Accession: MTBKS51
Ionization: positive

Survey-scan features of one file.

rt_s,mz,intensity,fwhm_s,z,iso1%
655,182.977,5.1e1,6,-,-
656,154.989,4.8e1,7,-,-
659,154.992,3.8e1,3,-,-
660,186.960,8.9e1,5,-,-
668,182.986,3.5e1,4,-,-
671,186.961,8.6e1,44,-,-
671,184.986,4.5e1,6,-,-
678,184.988,4.5e1,12,-,-
680,139.990,5.8e1,39,-,-
682,141.961,6.7e1,30,-,-
685,154.993,4.4e1,10,-,-
688,186.959,8.1e1,6,-,-
688,182.977,4.5e1,4,-,-
690,154.987,4.6e1,6,-,-
691,110.019,7.8e1,377,-,-
692,113.966,7.3e1,59,-,-
692,335.274,3.7e1,13,-,-
692,366.317,3.4e1,5,-,-
692,184.987,5.1e1,4,-,-
694,139.991,5.8e1,15,-,-
695,184.985,5.1e1,4,-,-
696,158.004,9.3e1,94,-,-
697,366.312,3.3e1,5,-,-
699,101.072,3.6e1,75,-,-
702,141.964,6.5e1,5,-,-
706,182.976,4.6e1,11,-,-
707,572.429,6.4e1,3,-,-
708,186.964,8.4e1,7,-,-
711,410.343,3.6e1,5,-,-
711,379.300,4.0e1,6,-,-
711,154.991,3.8e1,5,-,-
712,616.449,5.1e1,5,-,-
712,586.445,3.4e1,11,-,-
713,130.969,4.1e1,22,-,-
714,143.965,3.9e1,7,-,-
714,115.967,3.5e1,41,-,-
714,291.253,3.4e1,5,-,-
714,154.995,3.4e1,5,-,-
714,186.963,7.5e1,11,-,-
715,141.961,6.3e1,22,-,-
716,498.392,5.8e1,11,-,-
717,184.989,6.2e1,12,1,16
717,529.405,4.7e1,12,-,-
718,572.423,8.7e1,7,-,-
718,498.388,8.1e1,17,-,-
718,154.989,4.3e1,8,-,-
719,410.341,7.4e1,9,-,-
719,182.973,4.4e1,4,-,-
720,379.299,5.1e1,6,-,-
721,423.323,4.5e1,6,-,-
721,529.402,4.3e1,5,-,-
723,485.378,4.3e1,16,-,-
723,130.967,3.6e1,12,-,-
723,542.415,5.3e1,30,-,-
723,186.956,5.3e1,6,-,-
723,467.351,3.9e1,25,-,-
725,528.398,1.4e2,20,-,-
726,616.449,5.5e1,21,-,-
726,573.426,4.2e1,11,-,-
727,130.969,3.6e1,25,-,-
727,379.298,6.7e1,4,-,-
727,485.379,5.5e1,11,-,-
727,401.289,4.6e1,5,-,-
728,184.985,6.8e1,13,-,-
728,141.963,6.2e1,16,-,-
728,616.443,5.8e1,4,-,-
728,423.327,5.3e1,11,-,-
728,441.356,4.7e1,16,-,-
728,410.345,8.2e1,13,-,-
728,143.966,3.8e1,7,-,-
729,101.072,4.2e1,36,-,-
729,586.441,3.6e1,5,-,-
730,572.424,8.8e1,10,-,-
730,366.317,6.2e1,22,-,-
730,141.960,5.6e1,4,-,-
731,528.399,1.4e2,9,1,35
731,529.398,4.8e1,11,-,-
732,454.367,8.7e1,24,1,30
732,335.277,8.2e1,30,-,-
733,366.314,7.5e1,6,-,-
733,445.308,3.5e1,11,-,-
733,186.967,6.5e1,6,-,-
733,380.323,5.3e1,17,-,-
733,401.283,4.9e1,4,-,-
733,441.357,4.5e1,6,-,-
734,410.338,7.4e1,6,1,32
735,396.328,7.5e1,25,1,30
737,366.319,5.6e1,16,-,-
737,572.427,5.1e1,4,1,44
740,186.958,4.8e1,4,-,-
742,410.340,5.3e1,26,-,-
742,143.962,3.9e1,18,-,-
743,101.069,3.9e1,4,-,-
744,542.411,3.8e1,2,-,-
744,154.989,3.6e1,5,-,-
744,528.405,6.0e1,8,-,-
745,115.965,3.9e1,25,-,-
745,149.953,3.6e1,23,-,-
746,600.459,4.1e1,10,-,-
747,396.332,4.6e1,3,-,-
748,335.271,4.6e1,5,-,-
748,186.953,3.9e1,3,-,-
749,484.380,6.5e1,5,-,-
749,113.964,4.4e1,4,-,-
749,600.455,4.2e1,12,-,-
749,141.985,3.8e1,6,-,-
749,644.481,3.3e1,7,-,-
750,182.969,6.2e1,13,-,-
751,410.345,4.7e1,11,-,-
751,498.385,4.3e1,2,-,-
752,141.960,5.3e1,15,-,-
754,113.966,5.2e1,38,-,-
754,512.403,5.1e1,17,1,46
755,279.160,4.4e1,8,-,-
759,182.963,4.8e1,5,-,-
759,143.961,4.0e1,9,-,-
759,205.089,3.9e1,4,-,-
760,223.988,4.1e1,19,-,-
760,149.024,1.3e2,24,-,-
760,186.970,5.9e1,4,-,-
762,335.277,4.2e1,10,-,-
763,512.403,5.6e1,14,-,-
763,223.992,3.5e1,3,-,-
763,141.988,3.4e1,4,-,-
764,141.959,4.7e1,4,-,-
765,130.009,4.5e1,5,-,-
765,528.401,5.9e1,31,-,-
765,366.323,3.7e1,4,-,-
765,498.389,3.6e1,6,-,-
766,468.377,5.4e1,16,-,-
766,454.371,3.7e1,4,-,-
769,130.010,3.8e1,22,-,-
769,410.342,3.3e1,3,-,-
771,141.959,4.3e1,5,-,-
771,335.273,3.7e1,7,-,-
771,141.960,6.2e1,14,-,-
771,424.358,4.3e1,13,1,28
771,115.966,3.9e1,23,-,-
772,158.963,7.4e1,16,-,-
772,498.396,3.8e1,11,-,-
773,396.333,4.5e1,16,-,-
773,141.987,3.5e1,8,-,-
774,165.988,3.3e1,9,-,-
774,143.962,5.4e1,18,-,-
774,223.988,4.0e1,12,-,-
776,484.377,6.2e1,12,-,-
776,366.326,3.3e1,7,-,-
778,410.348,5.4e1,21,1,26
778,182.967,7.3e1,12,-,-
779,149.952,3.6e1,8,-,-
780,512.400,5.0e1,13,-,-
780,468.379,4.3e1,6,-,-
782,614.465,3.8e1,3,-,-
783,140.996,3.9e1,6,-,-
783,424.349,4.6e1,8,-,-
784,394.338,3.5e1,6,-,-
784,182.962,6.6e1,3,-,-
784,149.958,3.5e1,5,-,-
786,424.354,4.3e1,8,-,-
787,570.444,4.7e1,16,-,-
788,158.005,6.0e1,9,-,-
788,396.339,4.7e1,10,-,-
788,454.372,4.6e1,7,-,-
789,154.974,4.7e1,4,-,-
789,112.519,4.6e1,30,-,-
792,335.270,3.9e1,7,-,-
793,156.991,3.3e1,14,-,-
794,184.987,9.5e1,58,-,-
795,614.467,4.8e1,10,1,38
795,468.366,4.1e1,4,-,-
796,186.975,6.8e1,3,-,-
796,482.401,4.5e1,5,-,-
797,113.967,4.8e1,27,-,-
797,528.399,4.8e1,4,-,-
799,158.004,5.9e1,5,-,-
799,512.405,3.5e1,3,-,-
800,141.957,4.3e1,4,-,-
800,335.275,3.6e1,5,-,-
800,186.972,6.2e1,5,-,-
800,115.966,4.6e1,35,-,-
802,424.351,4.6e1,19,-,-
802,512.396,3.4e1,4,-,-
802,454.379,3.8e1,4,-,-
802,529.403,3.3e1,4,-,-
803,101.071,6.0e1,60,-,-
803,526.409,4.4e1,5,-,-
803,158.004,5.6e1,34,-,-
803,482.390,4.5e1,3,-,-
803,141.963,4.5e1,4,-,-
803,130.010,3.4e1,19,-,-
804,186.979,6.1e1,6,-,-
804,141.986,4.8e1,13,-,-
804,223.991,5.7e1,8,-,-
804,366.315,3.4e1,14,-,-
805,440.349,6.4e1,24,-,-
805,614.477,4.5e1,6,-,-
805,186.975,6.9e1,4,-,-
806,182.963,8.0e1,8,-,-
806,438.372,3.8e1,5,-,-
807,454.371,4.1e1,3,-,-
808,570.448,4.6e1,11,-,-
808,556.429,3.6e1,3,-,-
808,790.566,3.5e1,2,-,-
809,158.964,5.8e1,19,-,-
810,658.500,3.8e1,4,-,-
810,526.418,5.2e1,10,-,-
812,440.356,6.6e1,3,-,-
812,154.975,4.7e1,5,-,-
812,614.476,5.1e1,3,-,-
812,394.337,3.6e1,4,-,-
813,112.518,4.7e1,24,-,-
813,396.335,4.1e1,6,-,-
813,703.519,3.3e1,7,-,-
814,438.376,4.7e1,3,-,-
814,468.383,3.8e1,4,-,-
814,454.369,4.6e1,4,-,-
815,528.402,6.3e1,34,-,-
815,158.002,4.8e1,3,-,-
816,154.969,3.9e1,3,-,-
816,366.316,3.8e1,6,-,-
816,790.555,5.7e1,6,1,44
817,140.998,6.1e1,7,-,-
817,149.954,4.3e1,25,-,-
817,158.966,5.4e1,5,-,-
817,113.967,3.7e1,14,-,-
817,243.886,3.5e1,19,-,-
818,186.977,7.1e1,5,-,-
818,141.984,4.5e1,4,-,-
818,482.397,4.6e1,8,-,-
819,223.989,7.5e1,52,-,-
819,408.354,3.8e1,6,-,-
819,600.463,3.6e1,3,-,-
819,747.541,3.3e1,9,1,36
820,556.431,3.9e1,4,-,-
820,790.575,6.3e1,4,-,-
822,484.374,6.6e1,23,-,-
822,512.410,4.5e1,4,-,-
822,141.958,4.0e1,3,-,-
822,614.467,6.8e1,18,-,-
822,165.988,4.4e1,43,-,-
822,149.952,3.5e1,3,-,-
823,154.973,5.3e1,7,-,-
823,436.380,3.7e1,8,-,-
823,145.956,3.3e1,25,-,-
823,452.400,4.3e1,7,-,-
823,791.572,3.6e1,9,-,-
824,526.414,6.1e1,6,-,-
824,615.473,3.6e1,4,-,-
824,498.389,3.8e1,12,1,40
825,526.422,6.7e1,11,-,-
826,512.404,5.3e1,28,-,-
826,186.975,7.1e1,9,-,-
827,149.954,4.2e1,11,-,-
828,424.366,7.4e1,6,-,-
828,834.589,5.8e1,18,-,-
828,408.358,4.1e1,11,-,-
828,746.541,1.1e2,31,1,43
828,141.985,6.9e1,11,-,-
828,452.392,5.6e1,9,-,-
828,448.383,3.8e1,5,-,-
829,438.382,6.6e1,11,-,-
829,394.342,4.2e1,23,-,-
829,571.450,3.4e1,8,-,-
830,790.564,8.7e1,28,1,45
830,464.419,3.3e1,6,-,-
830,450.404,3.3e1,3,-,-
830,436.385,4.5e1,13,-,-
831,154.972,3.7e1,8,-,-
832,484.381,6.5e1,13,-,-
832,703.518,5.1e1,7,1,50
833,141.959,4.9e1,11,-,-
833,628.503,3.3e1,4,-,-
833,223.991,7.5e1,12,-,-
833,380.326,3.8e1,4,-,-
834,424.370,7.3e1,8,-,-
834,464.409,4.4e1,6,-,-
834,436.378,4.9e1,6,-,-
834,426.399,4.1e1,9,-,-
834,462.400,3.5e1,11,-,-
835,703.511,4.9e1,4,-,-
835,450.400,4.7e1,8,-,-
835,878.624,3.5e1,13,-,-
835,454.365,5.0e1,9,-,-
836,115.966,4.9e1,68,-,-
836,685.490,3.5e1,9,-,-
836,526.417,9.2e1,4,1,54
836,482.399,7.8e1,19,-,-
836,422.368,4.4e1,30,-,-
836,747.547,4.4e1,12,-,-
836,628.487,3.7e1,6,-,-
836,427.377,3.4e1,4,-,-
837,702.516,1.2e2,51,1,43
837,335.273,3.8e1,17,-,-
837,485.377,3.4e1,17,-,-
838,154.969,4.5e1,18,-,-
839,182.964,1.0e2,37,-,-
839,615.474,5.1e1,6,-,-
839,243.882,3.9e1,6,-,-
839,448.392,3.3e1,3,-,-
840,659.499,6.6e1,18,-,-
840,540.444,5.8e1,6,-,-
840,443.326,3.9e1,4,-,-
840,716.533,3.7e1,12,-,-
840,468.379,3.4e1,4,-,-
841,452.405,7.9e1,7,-,-
841,556.428,4.4e1,6,-,-
841,422.363,4.2e1,14,-,-
841,600.453,3.9e1,17,-,-
842,628.489,4.0e1,6,-,-
842,141.984,6.8e1,12,-,-
843,496.415,5.5e1,7,-,-
843,426.395,4.2e1,4,-,-
843,483.389,3.3e1,5,-,-
843,424.376,7.7e1,10,-,-
843,564.530,4.1e1,8,-,-
843,427.387,3.3e1,12,-,-
844,703.527,4.8e1,8,1,48
844,487.361,4.3e1,9,-,-
844,421.348,3.6e1,15,-,-
845,528.402,6.4e1,12,-,-
845,422.368,5.0e1,6,-,-
845,834.588,3.7e1,14,1,59
845,145.958,3.7e1,6,-,-
845,490.436,3.6e1,5,-,-
845,440.349,6.0e1,5,-,-
845,436.382,5.3e1,10,-,-
845,672.519,4.3e1,6,-,-
845,102.128,4.1e1,13,-,-
845,791.576,3.8e1,11,-,-
845,451.395,3.5e1,4,-,-
845,548.501,3.5e1,23,-,-
845,480.435,3.4e1,10,-,-
846,498.391,5.4e1,11,-,-
846,615.477,5.3e1,8,-,-
847,445.115,4.5e1,11,-,-
847,450.403,7.5e1,4,-,-
847,496.411,5.8e1,5,-,-
847,508.473,3.8e1,8,-,-
848,408.356,6.7e1,15,-,-
848,571.453,5.7e1,21,-,-
848,366.316,4.3e1,18,-,-
848,412.384,3.8e1,5,-,-
848,542.415,3.8e1,5,-,-
848,490.423,3.7e1,6,-,-
848,614.469,1.5e2,27,-,-
848,396.332,4.2e1,4,-,-
849,438.386,1.1e2,24,-,-
849,556.437,4.7e1,6,-,-
849,145.957,4.1e1,26,-,-
849,424.377,7.3e1,3,-,-
849,462.396,5.3e1,7,-,-
849,377.318,4.2e1,21,-,-
849,443.320,3.8e1,8,-,-
849,550.513,3.6e1,3,-,-
850,570.446,1.4e2,55,-,-
850,182.964,1.0e2,8,-,-
850,421.347,4.3e1,6,-,-
850,492.444,3.8e1,5,-,-
850,502.419,3.5e1,10,-,-
851,526.417,1.3e2,9,-,-
851,661.209,1.1e2,13,1,50
851,448.385,4.2e1,12,-,-
851,141.956,3.6e1,3,-,-
851,672.503,3.5e1,11,-,-
851,186.980,7.7e1,16,-,-
851,659.496,5.1e1,7,-,-
851,443.331,4.3e1,13,-,-
851,487.369,4.0e1,4,-,-
852,243.886,5.1e1,23,-,-
852,284.908,4.2e1,18,-,-
852,394.349,3.5e1,3,-,-
852,149.957,4.1e1,25,-,-
852,142.992,3.8e1,25,-,-
853,439.392,4.8e1,8,-,-
853,678.232,4.5e1,8,-,-
853,496.418,6.4e1,4,-,-
853,396.335,4.4e1,4,-,-
853,576.542,3.7e1,3,-,-
853,380.317,3.3e1,4,-,-
854,482.397,1.1e2,13,-,-
854,614.473,1.3e2,19,1,50
854,528.409,8.2e1,8,-,-
854,678.238,4.8e1,3,-,-
854,480.442,3.7e1,9,-,-
855,526.424,1.4e2,4,-,-
855,140.996,6.9e1,37,-,-
855,478.432,6.7e1,13,-,-
855,356.382,6.2e1,6,-,-
855,158.969,5.2e1,5,-,-
855,556.436,4.6e1,6,-,-
855,335.276,4.3e1,6,-,-
855,580.561,4.3e1,11,-,-
855,520.477,3.9e1,14,-,-
855,534.489,3.5e1,4,-,-
855,620.587,3.3e1,5,-,-
855,716.529,3.3e1,8,-,-
855,462.402,5.4e1,7,-,-
856,658.494,1.2e2,28,-,-
856,488.410,3.7e1,7,-,-
856,414.399,3.3e1,12,-,-
